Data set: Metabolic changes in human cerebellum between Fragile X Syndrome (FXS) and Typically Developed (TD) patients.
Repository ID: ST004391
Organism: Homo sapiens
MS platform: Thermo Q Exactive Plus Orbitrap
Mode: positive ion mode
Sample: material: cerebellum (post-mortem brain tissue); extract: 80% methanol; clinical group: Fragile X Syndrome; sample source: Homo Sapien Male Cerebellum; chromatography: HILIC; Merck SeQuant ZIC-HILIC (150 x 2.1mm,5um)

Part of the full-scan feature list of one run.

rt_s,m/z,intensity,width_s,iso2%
559,157.170,2.7e4,28,-
559,180.102,2.7e4,48,-
559,226.180,2.7e4,37,-
559,608.088,2.5e4,9,-
559,254.898,2.4e4,25,-
559,156.918,2.2e4,16,-
559,195.138,2.1e4,16,-
559,183.010,1.8e4,20,-
560,260.053,5.4e4,10,-
560,278.898,4.7e4,120,-
560,220.894,3.6e4,35,-
560,176.092,3.3e4,54,-
560,236.868,1.9e4,15,-
562,250.927,6.1e4,45,-
562,256.916,6.0e4,364,-
562,212.105,4.4e4,13,-
562,196.876,2.7e4,26,-
562,256.176,2.1e4,19,-
562,196.145,2.1e4,15,-
563,124.087,4.5e4,20,-
563,255.064,3.5e4,9,-
563,224.882,2.8e4,19,-
563,221.928,2.5e4,31,-
563,147.065,2.0e4,10,-
563,198.185,1.9e4,20,-
563,165.068,1.8e4,12,-
565,180.902,3.1e4,34,-
565,119.957,2.9e4,26,-
565,93.041,2.4e4,25,-
565,285.181,2.2e4,22,-
565,536.165,2.1e4,10,-
566,122.007,2.9e4,37,-
566,160.181,2.1e4,13,-
566,424.363,1.9e4,10,-
569,263.013,3.8e4,9,-
569,277.139,3.7e4,7,-
569,238.936,3.4e4,37,-
569,206.083,2.4e4,19,-
569,143.118,2.3e4,22,-
569,418.380,1.9e4,19,-
